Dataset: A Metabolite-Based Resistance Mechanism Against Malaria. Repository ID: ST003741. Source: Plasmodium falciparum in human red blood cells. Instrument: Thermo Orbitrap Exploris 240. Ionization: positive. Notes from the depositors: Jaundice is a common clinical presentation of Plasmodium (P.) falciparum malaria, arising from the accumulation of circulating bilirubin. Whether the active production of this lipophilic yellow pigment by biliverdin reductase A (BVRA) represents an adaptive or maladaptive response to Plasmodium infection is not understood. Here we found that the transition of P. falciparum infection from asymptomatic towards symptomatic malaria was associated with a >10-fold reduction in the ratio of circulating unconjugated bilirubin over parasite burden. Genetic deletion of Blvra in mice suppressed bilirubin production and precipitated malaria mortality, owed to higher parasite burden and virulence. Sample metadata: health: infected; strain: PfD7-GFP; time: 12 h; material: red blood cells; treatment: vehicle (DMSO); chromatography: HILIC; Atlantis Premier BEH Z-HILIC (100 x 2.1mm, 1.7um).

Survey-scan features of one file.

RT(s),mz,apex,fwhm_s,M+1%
372,72.0806,1.2e5,4,-
373,383.1379,2.5e5,11,17
373,130.1588,2.2e5,35,-
373,508.0022,6.8e4,63,-
373,167.0126,5.8e4,75,-
374,194.1171,2.8e5,7,-
375,79.0211,2.7e5,10,-
375,88.0755,1.7e5,69,-
375,60.0555,1.3e5,9,11
375,104.0527,9.0e4,13,-
375,162.0759,7.5e4,14,-
375,138.0484,5.9e4,13,-
376,170.1173,9.7e4,16,11
377,133.0316,1.7e5,12,-
377,90.0548,1.5e5,7,-
377,241.1475,7.4e4,33,-
377,203.2227,6.7e4,15,-
378,374.3009,9.0e4,38,-
378,172.0942,7.9e4,12,-
378,145.1334,7.1e4,16,-
379,138.0548,5.2e5,8,-
379,184.9853,3.0e5,5,-
379,194.1171,2.9e5,7,-
379,195.1225,2.8e5,46,-
379,151.1156,8.6e4,11,-
379,174.1123,6.0e4,11,-
382,130.1588,2.6e5,10,-
382,240.1803,8.6e4,36,-
384,139.1228,1.7e5,27,-
384,86.0962,1.6e5,11,-
384,146.1212,1.6e5,8,-
384,115.1228,1.1e5,20,-
387,476.2497,1.7e5,9,27
387,148.1241,7.1e4,12,-
388,189.1312,4.3e5,10,6
388,251.0693,3.4e5,13,9
388,166.0860,1.4e5,43,-
389,79.0210,2.4e5,30,-
389,113.1072,2.3e5,20,-
389,146.1214,1.3e5,10,-
389,223.0307,7.5e4,14,-
394,186.1122,2.1e5,9,13
395,83.0602,1.9e5,130,-
395,86.0962,1.6e5,64,-
395,115.0864,7.2e4,25,-
396,194.1173,3.6e5,18,-
397,241.1607,8.2e4,13,-
400,184.9853,3.9e5,30,-
401,114.0660,2.2e5,115,-
402,375.3212,7.6e4,18,30
403,242.1515,7.3e4,48,-
404,88.0755,2.4e5,39,-
404,186.9807,1.5e5,109,9
404,212.1060,8.1e4,18,-
405,278.1165,1.7e5,9,15
405,168.0686,1.6e5,39,9
405,341.0116,7.3e4,7,-
405,241.1465,7.0e4,17,-
405,205.9613,6.3e4,7,-
406,174.0135,1.3e5,8,-
406,189.9874,1.2e5,9,-
406,346.1968,6.6e4,7,-
407,148.0966,7.9e4,14,-
407,241.1480,7.5e4,9,-
408,194.1173,1.9e5,12,-
410,146.1650,1.6e5,11,-
410,203.2227,1.4e5,10,16
410,746.2578,9.2e4,15,-
411,198.0524,5.1e5,6,-
411,84.0806,4.4e5,6,-
411,118.0895,1.0e5,4,-
411,218.1497,1.0e5,7,-
411,240.0088,8.0e4,8,-
411,204.1339,7.5e4,7,-
411,325.0664,6.4e4,6,-
412,161.0999,4.0e5,6,-
412,182.0785,2.6e5,6,-
412,733.2545,1.7e5,13,47
412,276.1550,9.2e4,19,21
412,261.0376,7.6e4,14,-
412,303.0845,7.2e4,12,-
413,220.0111,8.3e4,14,-
413,122.0995,6.2e4,10,-
414,470.8109,3.2e5,3,-
414,417.1551,1.4e5,6,-
414,334.0818,1.2e5,6,-
414,405.1551,1.2e5,5,-
414,546.2337,1.0e5,6,31
414,131.0831,7.9e4,10,-
414,534.2338,6.5e4,5,-
414,275.0084,6.0e4,6,-
414,76.0940,3.5e5,10,-
414,185.9831,2.3e5,64,-
414,263.0084,8.2e4,6,-
414,346.0818,6.3e4,6,-
415,174.1121,2.5e5,4,-
415,119.0831,9.1e4,11,-
415,558.2336,8.5e4,6,24
415,130.0902,8.1e4,11,-
416,184.9852,3.3e5,5,8
416,410.2256,3.1e5,5,15
416,745.2544,2.0e5,13,-
416,230.1132,7.5e4,11,-
417,174.0499,2.9e5,6,9
417,194.1383,2.9e5,6,-
417,195.1224,2.0e5,6,-
417,190.0238,1.2e5,6,-
417,218.1496,1.1e5,8,-
417,152.0679,9.7e4,6,-
417,160.0920,5.9e4,10,-
418,121.0871,1.9e5,4,-
418,219.1449,5.7e4,6,-
419,88.0755,3.1e5,8,-
419,204.1337,1.1e5,7,-
419,203.1316,8.7e4,5,-
420,244.1111,1.1e5,10,-
421,194.1384,4.1e5,6,7
421,162.1122,2.8e5,6,11
421,194.1173,2.8e5,7,-
421,75.0996,1.8e5,22,-
421,221.0918,1.6e5,11,16
421,225.1207,1.2e5,6,-
421,100.0755,6.1e4,15,-
422,171.1489,2.3e5,52,-
422,123.1028,2.0e5,6,-
422,106.0861,1.4e5,13,-
422,185.1282,8.0e4,7,-
423,166.0859,1.2e5,89,-
423,241.0946,8.1e4,6,-
423,241.1461,6.8e4,18,-
423,203.0813,6.1e4,10,-
424,255.0972,3.0e5,5,13
424,175.1438,2.5e5,11,10
424,203.2226,2.1e5,10,-
424,90.0547,1.5e5,36,-
424,146.1649,1.4e5,10,-
424,176.0081,8.4e4,11,-
424,294.1544,7.9e4,22,-
425,146.0809,6.9e4,13,-
425,195.1225,2.4e5,11,-
426,88.0755,2.3e5,7,6
426,260.9926,1.2e5,9,-
426,251.0479,8.0e4,4,-
427,237.0867,1.7e5,13,-
427,200.1278,1.2e5,15,16
427,208.0635,6.1e4,7,-
427,261.1304,5.9e4,28,-
428,120.0838,1.9e5,10,-
428,158.0921,1.3e5,9,-
428,330.0503,6.6e4,7,-
428,399.1080,6.1e4,5,-
429,74.0784,2.6e5,8,-
429,731.2387,2.1e5,6,50
429,160.0342,1.3e5,6,-
429,116.0750,1.1e5,6,-
429,116.0637,1.0e5,4,-
429,283.1318,8.0e4,7,-
429,116.0772,7.2e4,6,-
429,514.1710,6.5e4,7,-
429,116.0535,6.5e4,6,-
429,287.0532,5.8e4,11,-
430,116.0733,3.6e5,7,-
430,79.0210,1.8e5,32,-
430,170.9696,1.4e5,7,-
430,142.0867,9.0e4,7,-
431,64.0156,1.9e5,47,-
431,116.0741,1.2e5,7,-
431,186.9435,7.7e4,7,-
431,601.3180,7.2e4,7,41
431,278.1164,5.9e4,8,-
432,203.2227,1.2e5,7,-
433,189.1231,6.6e4,7,-
434,284.2063,8.3e4,31,-
435,113.1071,3.3e5,49,-
435,88.0755,2.5e5,9,-
435,114.0912,8.9e4,36,-
436,72.0806,2.8e5,15,-
437,240.1802,9.7e4,24,-
438,146.1173,3.9e5,7,8
438,195.1225,2.3e5,20,-
438,194.1172,3.6e5,14,-
438,113.1071,3.2e5,17,-
438,90.0547,1.5e5,23,-
440,143.1540,7.7e4,35,12
441,255.0972,2.3e5,8,-
441,184.0941,8.2e4,9,-
442,144.1017,5.4e5,7,7
442,194.1172,3.5e5,16,-
442,374.3008,7.3e4,18,-
443,375.3211,6.7e4,16,-
444,184.9852,3.3e5,22,-
444,130.1588,2.6e5,51,-
444,219.0972,2.5e5,5,10
444,102.1275,1.3e5,31,-
444,241.0792,6.0e4,5,-
445,215.1386,2.0e5,6,13
445,100.1119,1.3e5,115,6
446,115.1227,2.6e5,10,-
447,88.0754,2.2e5,6,-
448,203.2226,2.0e5,3,-
